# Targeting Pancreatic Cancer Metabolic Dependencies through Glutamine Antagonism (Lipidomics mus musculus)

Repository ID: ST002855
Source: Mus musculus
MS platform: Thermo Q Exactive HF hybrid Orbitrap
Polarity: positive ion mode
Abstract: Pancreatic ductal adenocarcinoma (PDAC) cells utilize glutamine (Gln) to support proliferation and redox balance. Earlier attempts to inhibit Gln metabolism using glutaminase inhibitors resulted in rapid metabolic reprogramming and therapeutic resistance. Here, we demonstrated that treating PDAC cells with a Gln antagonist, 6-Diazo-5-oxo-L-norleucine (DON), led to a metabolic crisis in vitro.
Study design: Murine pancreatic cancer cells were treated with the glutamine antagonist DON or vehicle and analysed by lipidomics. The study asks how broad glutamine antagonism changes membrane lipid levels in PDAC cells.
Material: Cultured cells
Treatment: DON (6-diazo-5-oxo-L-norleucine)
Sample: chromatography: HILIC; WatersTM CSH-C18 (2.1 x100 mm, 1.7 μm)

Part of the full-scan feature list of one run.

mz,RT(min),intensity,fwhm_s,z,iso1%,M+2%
647.560,15.82,5.8e4,5,-,-,-
681.686,15.82,4.3e4,6,-,-,-
363.289,15.82,4.1e4,20,-,-,-
450.340,15.82,2.2e4,100,-,-,-
679.584,15.84,2.2e5,5,1,49,-
870.693,15.84,1.8e5,8,1,53,14
863.696,15.84,1.0e5,5,1,57,-
674.629,15.84,7.9e4,5,-,-,-
639.591,15.84,7.2e4,5,-,-,-
782.602,15.84,7.1e4,7,-,-,-
667.670,15.84,5.5e4,6,-,-,-
715.655,15.84,5.4e4,5,-,-,-
646.576,15.84,4.7e4,5,-,-,-
896.709,15.84,4.2e4,5,-,-,-
602.548,15.84,4.1e4,8,-,-,-
892.675,15.84,3.0e4,7,1,78,-
361.234,15.84,2.5e4,130,-,-,-
830.600,15.84,1.9e4,5,-,-,-
672.615,15.84,1.7e4,9,-,-,-
786.637,15.86,1.5e5,8,1,54,16
601.516,15.86,9.1e4,5,1,46,-
809.622,15.86,1.8e4,8,-,-,-
844.677,15.89,1.6e5,8,1,52,20
895.640,15.89,1.2e5,5,1,56,-
853.654,15.89,8.6e4,4,-,-,-
980.617,15.89,5.8e4,5,-,-,-
1007.636,15.89,5.7e4,7,1,62,-
866.660,15.89,5.1e4,5,-,-,-
596.560,15.89,4.6e4,5,-,-,-
951.637,15.89,3.8e4,5,-,-,-
613.587,15.93,1.1e5,5,1,34,-
790.668,15.93,3.2e4,9,-,-,-
636.592,15.93,2.3e4,7,-,-,-
372.100,15.93,1.4e4,21,-,-,-
579.534,15.96,1.7e5,8,1,39,-
631.566,15.96,1.1e5,5,-,-,-
1184.073,15.96,1.0e5,5,1,79,-
619.505,15.96,1.0e5,7,1,46,-
537.878,15.96,9.7e4,5,-,-,-
688.508,15.96,9.2e4,7,1,39,-
653.547,15.96,8.2e4,5,-,-,-
648.592,15.96,7.1e4,7,-,-,-
367.320,15.96,6.7e4,7,-,-,-
655.597,15.96,6.6e4,7,-,-,-
678.602,15.96,5.6e4,5,-,-,-
388.341,15.96,1.6e4,91,-,-,-
842.578,15.96,1.5e4,25,-,-,-
661.516,15.98,1.1e5,7,1,40,-
707.629,15.98,1.0e5,10,1,57,-
623.560,15.98,9.7e4,5,-,-,-
1226.084,15.98,8.7e4,5,1,81,-
682.634,15.98,2.7e4,5,-,-,-
714.524,15.98,2.6e4,7,-,-,-
822.615,15.98,2.3e4,12,-,-,-
857.631,15.98,1.8e4,8,-,-,-
960.755,15.98,1.5e4,7,-,-,-
722.526,16.00,2.1e5,11,1,57,14
860.694,16.00,9.1e4,4,-,-,-
572.560,16.00,8.2e4,8,1,26,-
838.711,16.00,7.5e4,4,-,-,-
636.628,16.00,6.9e4,5,-,-,-
727.482,16.00,5.7e4,11,1,45,-
700.644,16.00,3.2e4,18,-,-,-
744.592,16.02,2.1e5,5,1,62,-
727.565,16.02,7.8e4,5,1,56,-
749.547,16.02,6.3e4,7,-,-,-
843.729,16.04,4.8e4,9,-,-,-
568.566,16.04,4.4e4,15,1,43,-
735.733,16.07,1.9e5,6,1,48,-
839.696,16.07,1.5e5,6,1,51,-
749.749,16.07,1.4e5,6,1,60,-
1318.230,16.07,1.4e5,6,1,98,49
632.634,16.07,9.1e4,6,-,-,-
690.686,16.07,8.4e4,5,-,-,-
755.588,16.07,8.3e4,6,1,43,-
633.638,16.07,6.3e4,6,-,-,-
365.304,16.07,5.7e4,7,-,-,-
924.674,16.07,4.9e4,5,-,-,-
687.587,16.07,4.1e4,10,-,-,-
692.618,16.07,4.1e4,7,1,42,-
833.679,16.07,3.7e4,6,-,-,-
612.607,16.07,3.1e4,9,-,-,-
752.613,16.07,2.2e4,9,-,-,-
405.299,16.07,1.6e4,46,-,-,-
606.618,16.10,4.9e4,6,-,-,-
572.361,16.10,2.1e4,53,-,-,-
696.626,16.12,8.3e4,6,-,-,-
674.644,16.12,7.4e4,6,1,63,-
729.572,16.12,5.5e4,7,-,-,-
719.515,16.12,5.2e4,14,1,51,-
733.701,16.12,4.0e4,4,-,-,-
569.550,16.12,3.9e4,4,-,-,-
828.683,16.12,3.6e4,9,1,69,-
737.545,16.12,2.0e4,18,-,-,-
829.715,16.15,1.1e5,6,1,46,-
766.655,16.15,9.8e4,5,-,-,-
777.568,16.15,6.6e4,14,1,48,-
796.575,16.15,2.2e4,75,-,-,-
632.624,16.17,8.8e4,10,-,-,-
686.584,16.17,7.6e4,5,-,-,-
1559.445,16.17,7.6e4,4,1,74,-
1557.446,16.17,4.3e4,4,-,-,-
851.697,16.17,3.2e4,9,-,-,-
856.715,16.19,8.2e4,8,1,55,-
578.659,16.19,4.5e4,13,1,42,-
826.665,16.19,4.3e4,4,-,-,-
736.542,16.19,4.1e4,15,-,-,-
633.581,16.21,1.0e5,6,1,45,-
655.563,16.21,9.1e4,8,1,37,-
650.609,16.21,7.2e4,12,1,54,-
691.634,16.21,5.0e4,6,1,46,-
852.681,16.21,3.5e4,9,-,-,-
676.623,16.21,3.5e4,5,1,44,-
677.582,16.21,3.1e4,9,-,-,-
681.579,16.21,2.7e4,10,1,44,-
717.650,16.21,1.9e4,9,-,-,-
545.456,16.21,1.7e4,13,-,-,-
551.539,16.21,1.7e4,9,-,-,-
594.601,16.21,1.7e4,9,-,-,-
836.694,16.23,1.8e5,5,1,54,-
814.713,16.23,1.7e5,5,1,49,-
595.566,16.23,9.2e4,9,1,38,-
669.528,16.23,3.6e4,17,1,37,-
653.619,16.23,2.4e4,9,-,-,-
680.618,16.23,1.5e4,9,-,-,-
664.572,16.25,7.9e4,32,1,43,-
617.548,16.25,6.4e4,12,1,46,-
654.603,16.25,4.8e4,6,-,-,-
577.555,16.25,3.4e4,12,-,-,-
737.749,16.25,2.9e4,9,-,-,-
659.558,16.25,2.8e4,5,-,-,-
612.592,16.25,2.8e4,13,-,-,-
786.637,16.27,5.5e4,5,1,53,-
643.563,16.27,2.3e4,8,1,49,-
621.581,16.27,2.1e4,9,1,48,-
848.694,16.29,5.7e4,5,-,-,-
826.712,16.29,4.5e4,5,-,-,-
638.608,16.29,3.1e4,10,-,-,-
898.725,16.31,5.6e4,6,1,55,-
676.659,16.31,4.8e4,6,1,54,-
662.644,16.31,4.4e4,6,1,54,-
684.626,16.31,3.7e4,5,1,47,-
656.582,16.31,3.6e4,17,-,-,-
720.697,16.31,3.5e4,4,1,42,-
698.642,16.31,2.3e4,5,-,-,-
697.608,16.31,2.1e4,14,1,42,-
734.713,16.31,2.0e4,5,-,-,-
644.634,16.31,1.7e4,9,-,-,-
835.599,16.33,1.4e5,5,1,50,-
854.685,16.33,4.8e4,4,-,-,-
668.655,16.33,4.0e4,5,-,-,-
690.636,16.33,2.0e4,5,-,-,-
733.631,16.33,1.8e4,5,-,-,-
658.611,16.36,1.8e5,4,1,41,-
872.710,16.36,1.4e5,6,1,54,18
1592.438,16.36,6.1e4,5,-,-,-
788.652,16.36,5.4e4,6,1,47,-
1390.973,16.36,4.9e4,5,1,80,55
1395.929,16.36,2.9e4,5,1,96,-
608.597,16.36,2.7e4,6,-,-,-
894.691,16.36,2.5e4,5,-,-,-
383.330,16.36,2.1e4,7,-,-,-
1373.947,16.36,1.9e4,5,-,-,-
1417.912,16.36,1.6e4,5,-,-,-
694.682,16.38,1.8e5,5,1,48,-
618.618,16.38,1.1e5,5,-,-,-
865.713,16.38,7.2e4,5,-,-,-
763.634,16.38,5.8e4,8,1,52,-
1633.464,16.38,5.1e4,5,-,-,-
722.608,16.38,4.2e4,8,1,53,-
1416.989,16.40,3.6e4,5,1,109,-
1421.944,16.40,2.4e4,5,-,-,-
1399.963,16.40,1.6e4,5,-,-,-
1021.304,16.42,2.2e5,8,1,96,79
629.548,16.42,3.2e4,5,-,-,-
624.592,16.42,2.0e4,5,-,-,-
642.603,16.46,2.1e5,8,1,48,10
647.558,16.46,1.4e5,9,1,44,8
694.634,16.46,1.3e5,6,1,39,-
607.566,16.46,1.2e5,12,1,46,-
367.320,16.46,7.3e4,9,1,22,-
683.629,16.46,5.2e4,8,-,-,-
735.661,16.46,2.2e4,6,-,-,-
605.548,16.49,1.9e5,5,1,38,-
668.619,16.49,1.6e5,6,1,47,-
565.555,16.49,1.0e5,5,1,40,-
673.574,16.49,8.1e4,6,1,42,-
641.619,16.49,5.3e4,5,-,-,-
709.645,16.49,3.5e4,6,-,-,-
781.459,16.49,1.6e4,12,-,-,-
720.650,16.49,1.6e4,8,-,-,-
591.570,16.51,2.1e5,8,1,44,9
667.634,16.51,1.8e5,8,1,45,8
862.710,16.51,1.6e5,5,1,54,-
840.728,16.51,1.2e5,5,-,-,-
716.540,16.51,2.4e4,6,-,-,-
647.538,16.51,2.1e4,6,-,-,-
626.608,16.53,2.1e5,9,1,45,10
635.597,16.53,1.5e5,9,1,37,12
657.579,16.53,1.4e5,9,1,42,-
652.624,16.53,1.2e5,8,1,41,-
693.650,16.53,7.1e4,9,1,54,-
600.592,16.53,5.4e4,6,1,49,-
617.586,16.53,4.8e4,8,1,47,-
597.936,16.53,4.0e4,8,-,-,-
393.336,16.53,2.8e4,5,-,-,-
678.639,16.53,2.6e4,8,-,-,-
661.613,16.53,2.4e4,6,-,-,-
683.594,16.53,2.1e4,5,-,-,-
676.660,16.55,1.2e5,5,1,49,-
698.642,16.55,1.0e5,5,1,49,-
734.713,16.55,9.7e4,11,1,61,-
658.649,16.55,4.6e4,4,1,46,-
1666.456,16.55,3.8e4,5,1,111,-
684.613,16.57,3.1e4,19,-,-,-
725.640,16.57,2.3e4,16,1,44,-
737.749,16.59,1.3e5,4,-,-,-
692.702,16.59,9.5e4,6,1,49,-
622.613,16.59,8.2e4,6,1,62,14
634.650,16.59,6.7e4,7,-,-,-
596.597,16.59,5.4e4,16,1,26,-
635.654,16.59,4.7e4,6,-,-,-
721.754,16.59,2.7e4,4,-,-,-
710.629,16.59,2.4e4,12,1,46,-
712.681,16.59,1.5e4,14,-,-,-
732.617,16.59,1.4e4,7,-,-,-
961.337,16.62,1.7e5,7,1,92,74
1419.005,16.62,1.6e5,7,1,78,35
757.648,16.62,1.6e5,8,1,39,10
699.595,16.62,1.3e5,12,1,49,-
1423.960,16.62,9.2e4,7,1,92,44
1401.979,16.62,5.1e4,6,1,83,-
1445.944,16.62,4.7e4,6,1,82,50
1392.990,16.62,4.1e4,7,1,93,-
858.730,16.62,4.0e4,8,1,60,-
786.699,16.62,3.6e4,12,1,54,-
1467.923,16.62,2.8e4,6,1,98,-
842.578,16.62,2.7e4,157,-,-,-
1398.948,16.62,2.6e4,6,-,-,-
721.577,16.62,2.6e4,11,-,-,-
801.719,16.62,1.6e4,11,-,-,-
832.715,16.64,8.0e4,4,1,42,-
575.503,16.64,5.1e4,6,-,-,-
736.644,16.64,3.0e4,14,1,52,-
1445.021,16.67,8.4e4,7,1,90,44
1449.976,16.67,5.5e4,5,1,92,46
1427.994,16.67,2.8e4,5,1,91,-
1471.958,16.67,2.7e4,5,1,97,-
707.462,16.67,2.4e4,12,-,-,-
601.519,16.67,2.0e4,5,-,-,-
1054.297,16.69,1.4e5,5,1,99,86
1095.323,16.69,1.4e5,6,1,109,91
645.579,16.69,2.1e4,9,-,-,-
429.368,16.69,1.9e4,116,-,-,-
777.671,16.69,1.9e4,14,-,-,-
678.676,16.71,3.7e4,5,1,47,-
1471.036,16.71,2.9e4,7,1,103,-
623.597,16.71,2.8e4,8,-,-,-
1475.992,16.71,1.8e4,5,-,-,-
700.657,16.71,1.7e4,9,-,-,-
537.878,16.73,9.6e4,5,-,-,-
555.889,16.73,3.4e4,9,-,-,-
736.729,16.73,1.5e4,11,-,-,-
896.748,16.75,1.8e5,5,1,72,-
1433.021,16.75,2.0e4,5,-,-,-
762.660,16.78,2.5e4,17,1,62,-
803.687,16.78,2.0e4,16,1,51,-
838.691,16.78,1.5e4,8,-,-,-
900.741,16.80,4.8e4,7,1,61,-
664.660,16.82,3.8e4,7,-,-,-
686.642,16.82,2.8e4,7,-,-,-
383.330,16.86,9.7e4,5,-,-,-
994.329,16.89,1.4e5,6,1,91,78
779.530,16.89,1.3e5,12,1,53,12
1035.356,16.89,8.7e4,5,1,97,77
727.620,16.89,2.4e4,5,-,-,-
1404.997,16.89,2.0e4,5,-,-,-
1447.036,16.91,1.3e5,6,1,79,47
1451.991,16.91,7.1e4,6,1,96,40
1421.021,16.91,5.8e4,6,1,85,-
722.665,16.91,5.2e4,6,1,49,-
1430.009,16.91,4.3e4,5,1,89,-
1473.974,16.91,3.7e4,5,1,95,-
1425.975,16.91,3.7e4,6,1,90,-
603.534,16.91,3.4e4,5,-,-,-
575.503,16.91,2.9e4,6,-,-,-
743.459,16.91,2.6e4,10,1,49,-
1495.954,16.91,2.3e4,5,-,-,-
763.691,16.91,1.4e4,5,-,-,-
1129.315,16.93,1.5e5,5,1,90,62
1128.315,16.93,1.3e5,5,-,-,-
1169.341,16.93,1.2e5,5,1,107,-
663.628,16.93,7.6e4,6,1,46,-
685.610,16.93,5.9e4,6,1,45,-
826.670,16.93,4.7e4,5,-,-,-
721.681,16.93,4.3e4,6,1,45,-
696.650,16.93,4.3e4,9,1,44,-
395.351,16.93,4.0e4,8,1,24,-
1473.051,16.93,3.9e4,6,1,85,-
868.700,16.93,3.7e4,5,-,-,-
1479.010,16.93,2.8e4,5,-,-,-
369.351,16.93,2.4e4,9,-,-,-
788.676,16.93,2.3e4,16,1,45,-
645.617,16.93,2.2e4,6,-,-,-
701.604,16.93,1.9e4,8,1,57,-
829.702,16.93,1.5e4,13,1,66,-
637.613,16.95,1.9e5,6,1,37,10
659.594,16.95,1.2e5,8,1,43,8
611.597,16.95,1.1e5,5,-,-,-
633.579,16.95,7.4e4,5,1,40,-
695.665,16.95,6.8e4,8,1,46,-
654.639,16.95,6.1e4,9,1,48,-
619.602,16.95,5.4e4,8,1,41,-
680.655,16.95,5.3e4,6,1,45,-
736.612,16.95,4.6e4,76,-,-,-
593.586,16.95,3.7e4,5,-,-,-
669.650,16.95,2.7e4,5,-,-,-
882.733,16.97,9.6e4,5,1,81,-
887.688,16.97,4.7e4,5,-,-,-
814.691,16.97,2.2e4,12,1,53,-
628.623,16.97,2.0e4,7,-,-,-
741.567,16.99,2.4e4,61,-,-,-
738.660,17.02,1.4e5,7,1,48,11
779.687,17.02,8.5e4,7,1,44,-
712.645,17.02,5.7e4,7,1,44,-
735.493,17.02,5.7e4,13,1,46,-
753.671,17.02,3.3e4,8,1,51,-
737.614,17.02,2.6e4,78,-,-,-
743.616,17.02,2.3e4,7,1,54,-
793.546,17.02,2.3e4,14,1,52,-
740.712,17.02,1.5e4,9,-,-,-
678.676,17.04,1.1e5,5,1,49,-
736.729,17.04,9.7e4,5,-,-,-
700.657,17.04,7.5e4,5,-,-,-
764.676,17.06,1.5e5,13,1,49,14
805.702,17.06,1.0e5,12,1,51,16
769.631,17.06,2.4e4,12,1,51,-
624.629,17.08,3.1e4,13,1,46,-
1069.349,17.10,6.7e4,5,1,86,53
1068.348,17.10,5.7e4,5,-,-,-
1109.375,17.10,4.2e4,5,1,106,99
1202.334,17.15,1.4e5,5,1,115,-
1243.360,17.15,1.4e5,5,1,112,-
790.691,17.15,1.2e5,16,1,54,14
840.706,17.15,4.2e4,8,1,55,-
1454.008,17.15,2.2e4,5,-,-,-
795.647,17.15,2.0e4,16,1,54,-
869.617,17.15,1.5e4,80,-,-,-
866.723,17.17,8.7e4,6,1,60,-
831.718,17.17,8.2e4,16,1,52,16
907.749,17.17,6.8e4,6,1,61,-
1475.068,17.17,3.5e4,6,1,99,-
1449.052,17.17,3.3e4,6,1,106,-
881.734,17.17,2.6e4,6,-,-,-
1480.023,17.17,2.2e4,5,-,-,-
367.335,17.17,2.0e4,5,-,-,-
871.678,17.17,1.6e4,5,-,-,-
892.739,17.19,7.1e4,10,1,75,-
933.765,17.19,5.6e4,9,1,62,-
680.691,17.19,3.4e4,5,-,-,-
738.745,17.19,2.3e4,4,-,-,-
897.696,17.19,1.6e4,10,1,67,-
752.676,17.21,3.2e4,8,1,49,-
724.717,17.21,1.9e4,8,1,64,-
778.690,17.25,4.2e4,13,-,-,-
821.662,17.25,1.7e4,12,-,-,-
816.707,17.28,9.7e4,14,1,60,-
750.697,17.28,5.9e4,8,1,54,-
1027.792,17.28,3.5e4,4,-,-,-
755.652,17.28,2.7e4,6,1,57,-
918.753,17.28,2.4e4,14,1,67,-
959.781,17.28,2.0e4,13,1,60,-
791.723,17.28,1.9e4,6,-,-,-
857.734,17.30,7.0e4,14,1,62,-
842.722,17.32,1.1e5,10,1,56,-
883.749,17.32,6.8e4,10,1,65,-
804.707,17.32,3.6e4,17,-,-,-
1143.368,17.32,3.3e4,5,-,-,-
1142.367,17.32,2.6e4,5,-,-,-
847.678,17.32,1.7e4,8,1,57,-
1276.352,17.34,1.3e5,5,1,123,-
1317.379,17.34,1.2e5,5,1,127,-
665.644,17.34,4.6e4,8,1,45,-
724.681,17.34,4.0e4,5,1,58,-
687.626,17.34,2.9e4,8,1,54,-
698.665,17.34,2.3e4,6,-,-,-
843.582,17.34,1.7e4,90,-,-,-
708.686,17.34,1.6e4,5,-,-,-
944.769,17.34,1.4e4,12,-,-,-
880.717,17.36,1.9e5,5,1,61,-
639.628,17.36,5.3e4,5,-,-,-
682.670,17.36,2.5e4,6,1,54,-
723.697,17.36,2.1e4,6,-,-,-
783.614,17.38,4.8e4,74,1,56,-
910.661,17.38,4.5e4,89,-,-,-
740.676,17.40,1.6e5,5,1,55,-
781.702,17.40,1.0e5,6,1,51,-
778.658,17.40,1.0e5,68,-,-,-
862.785,17.40,7.7e4,9,1,58,18
771.646,17.40,7.3e4,6,1,66,-
